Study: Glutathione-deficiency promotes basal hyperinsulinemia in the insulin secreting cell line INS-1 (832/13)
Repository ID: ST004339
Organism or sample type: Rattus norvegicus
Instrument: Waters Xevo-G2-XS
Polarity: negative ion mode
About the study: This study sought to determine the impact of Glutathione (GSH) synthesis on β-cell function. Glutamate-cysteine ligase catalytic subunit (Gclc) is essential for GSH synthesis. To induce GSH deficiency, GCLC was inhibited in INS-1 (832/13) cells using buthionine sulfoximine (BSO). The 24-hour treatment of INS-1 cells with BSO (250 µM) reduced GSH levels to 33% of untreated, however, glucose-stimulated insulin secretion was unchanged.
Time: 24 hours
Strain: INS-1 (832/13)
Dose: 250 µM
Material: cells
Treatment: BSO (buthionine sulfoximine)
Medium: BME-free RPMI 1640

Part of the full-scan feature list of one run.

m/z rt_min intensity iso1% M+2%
312.099 2.66 4.5e5 - -
311.094 2.66 2.3e5 - -
314.095 2.66 1.1e5 - -
464.312 2.70 8.6e4 22 4
509.286 2.72 2.0e5 20 10
528.306 2.76 2.2e5 22 -
578.301 2.76 2.1e5 23 43
560.331 2.76 1.3e5 22 4
508.339 2.77 4.5e5 20 3
436.282 2.77 1.7e5 17 3
558.328 2.78 6.2e5 19 -
556.315 2.79 6.6e5 22 -
506.324 2.79 6.2e5 20 -
504.308 2.82 1.6e5 21 -
554.303 2.82 1.7e5 22 -
909.551 2.82 1.6e5 46 -
883.534 2.84 2.0e6 43 -
834.528 2.84 2.9e5 45 -
885.552 2.84 2.2e6 47 11
480.308 2.84 1.0e6 18 2
885.849 2.84 9.4e4 7 -
883.838 2.84 9.2e4 - -
530.301 2.85 1.1e6 17 23
836.544 2.85 1.3e5 - -
881.520 2.85 2.8e5 44 -
528.292 2.85 1.9e5 - -
524.278 2.86 2.1e5 22 29
162.042 2.86 8.0e5 5 -
857.521 2.88 1.2e6 44 21
500.279 2.88 4.0e5 21 12
478.292 2.90 2.8e5 19 -
198.953 2.93 1.3e5 - -
258.922 2.93 1.3e5 - -
833.517 2.95 1.2e5 - -
452.276 2.97 1.3e5 19 3
508.339 2.97 1.0e5 22 4
558.327 2.97 1.3e5 22 25
556.315 2.98 1.5e5 22 -
506.324 2.98 1.4e5 22 -
530.301 3.02 2.5e5 19 29
480.308 3.02 2.5e5 19 3
139.985 3.07 2.5e6 - -
258.922 3.07 1.4e5 - -
141.981 3.08 3.0e5 3 1
140.985 3.08 1.1e5 - -
302.957 3.08 1.6e5 6 14
909.550 3.13 1.1e5 47 -
885.552 3.13 2.5e6 51 13
883.534 3.13 1.3e6 41 -
885.850 3.13 1.1e5 9 -
881.520 3.14 1.8e5 43 -
857.521 3.15 9.1e5 43 20
861.548 3.17 9.0e4 47 19
833.520 3.19 1.3e5 - -
298.070 3.19 1.2e5 10 30
352.131 3.29 1.1e5 18 2
267.073 3.34 9.6e4 10 -
258.918 3.34 8.5e4 - -
448.306 3.36 7.5e5 23 3
240.193 3.37 1.8e5 - -
239.188 3.37 9.0e4 - -
166.017 3.40 9.9e5 - -
314.208 3.40 3.6e5 13 2
152.001 3.40 6.9e5 - -
245.060 3.40 5.8e5 8 3
289.151 3.40 4.4e5 - -
288.146 3.40 2.8e5 - -
279.101 3.40 1.7e5 10 -
196.028 3.40 1.5e5 - -
201.071 3.40 1.1e5 - -
258.922 3.42 2.2e5 - -
443.257 3.44 1.0e5 22 33
250.151 3.53 9.5e4 - -
252.156 3.54 1.0e6 - -
251.152 3.54 5.0e5 - -
190.037 3.54 4.4e5 - -
134.046 3.54 1.6e5 5 -
187.040 3.59 1.2e5 6 -
263.106 3.74 1.6e6 9 4
549.202 3.74 9.8e4 18 10
212.074 3.77 5.8e5 - -
245.060 3.77 2.3e5 8 4
526.165 3.94 2.5e5 21 5
164.073 3.98 3.2e6 13 1
147.045 3.98 4.4e5 7 1
203.082 4.01 1.2e6 9 1
130.088 4.08 2.7e6 10 1
283.163 4.24 1.7e5 11 -
130.088 4.25 2.6e6 9 -
299.138 4.26 2.7e6 16 8
637.240 4.26 2.8e5 20 19
552.150 4.26 1.1e5 18 21
214.049 4.26 2.3e5 7 6
566.167 4.26 1.8e5 17 18
228.063 4.28 7.8e5 7 6
495.089 4.28 1.1e5 13 19
424.018 4.30 1.4e5 - -
521.994 4.32 1.1e5 - -
218.103 4.33 1.1e5 8 -
142.974 4.36 2.6e5 3 6
882.768 4.36 1.0e5 15 67
254.967 4.37 9.9e5 4 11
352.946 4.37 3.3e6 6 19
450.922 4.37 2.1e6 7 25
156.991 4.37 2.0e6 3 6
646.875 4.37 9.7e5 9 40
548.898 4.37 8.7e5 7 29
338.928 4.37 7.8e5 5 17
436.906 4.37 6.1e5 6 22
744.853 4.37 3.9e5 11 49
632.860 4.37 3.9e5 9 40
534.883 4.37 2.7e5 8 32
730.838 4.37 2.0e5 12 47
842.833 4.37 1.8e5 15 59
240.952 4.37 1.4e5 5 13
828.817 4.37 1.1e5 14 60
451.135 4.37 9.5e4 - -
441.975 4.40 1.0e5 10 20
246.023 4.41 2.6e5 - -
148.043 4.42 3.8e5 5 3
335.050 4.43 3.3e5 9 13
317.096 4.43 1.2e5 11 -
134.046 4.46 1.2e5 6 -
367.106 4.58 3.9e5 11 8
271.003 4.60 9.9e4 5 7
124.007 4.62 2.5e6 3 5
79.956 4.62 1.1e5 1 4
286.976 4.62 1.1e6 4 13
383.063 4.63 1.3e5 - -
279.040 4.64 2.8e5 - -
156.989 4.64 1.2e5 4 7
271.107 4.65 2.0e6 9 6
214.049 4.65 2.1e5 7 6
255.130 4.66 9.7e4 9 -
116.071 4.66 1.7e6 4 -
335.102 4.67 4.3e5 11 6
218.022 4.67 1.6e5 8 -
278.042 4.67 1.4e5 - -
437.051 4.68 2.1e5 14 12
343.038 4.68 1.9e5 10 10
399.096 4.68 1.2e6 15 6
180.066 4.69 2.4e6 9 1
179.054 4.69 1.0e5 - -
360.129 4.70 3.7e5 13 2
221.095 4.73 3.3e5 7 3
383.063 4.75 1.2e5 - -
367.106 4.76 1.8e6 10 2
326.125 4.76 7.4e5 12 2
259.119 4.76 4.6e5 11 1
366.108 4.76 3.7e5 - -
282.134 4.76 2.4e5 11 1
206.081 4.76 2.0e5 10 1
307.084 4.78 8.8e4 - -
308.097 4.78 1.0e5 12 -
128.036 4.80 2.8e6 9 1
295.034 4.80 2.7e5 9 5
279.060 4.81 1.2e6 8 1
128.148 4.81 3.6e5 - -
128.296 4.81 9.1e4 - -
280.060 4.81 8.8e4 13 -
530.240 4.86 1.3e5 17 6
513.147 4.86 3.9e5 13 12
237.254 4.88 5.6e6 - -
475.189 4.89 1.0e6 16 8
237.075 4.89 2.5e6 - -
237.447 4.89 1.5e6 - -
240.092 4.89 8.5e5 - -
239.236 4.89 5.7e5 - -
240.228 4.89 2.2e5 - -
239.378 4.89 1.0e5 - -
238.100 4.90 4.7e6 - -
239.093 4.90 3.5e6 - -
238.249 4.90 1.3e6 - -
241.089 4.90 2.2e5 - -
302.039 4.92 3.6e5 7 6
181.995 4.92 9.3e4 5 7
530.240 4.93 1.2e5 17 6
497.176 4.94 5.2e6 42 26
237.097 4.94 5.1e6 - -
497.393 4.94 7.8e5 15 1
757.254 4.94 4.9e5 22 13
1017.337 4.94 3.8e5 32 20
497.685 4.94 2.0e5 49 -
498.791 4.94 1.2e5 - -
579.176 4.94 3.0e5 16 8
839.259 4.94 1.2e5 26 -
552.222 4.94 1.1e5 15 -
259.073 4.94 8.6e4 - -
319.095 4.95 3.3e6 12 4
401.095 4.95 6.1e5 9 4
661.180 4.95 2.1e5 18 9
743.183 4.95 1.5e5 22 11
565.105 4.95 7.3e5 12 4
483.099 4.96 6.3e5 14 5
647.109 4.96 4.1e5 14 6
729.112 4.96 2.8e5 16 7
811.115 4.96 1.9e5 19 8
127.001 4.97 2.2e5 - -
893.121 4.97 1.4e5 22 10
724.983 4.97 1.1e5 - -
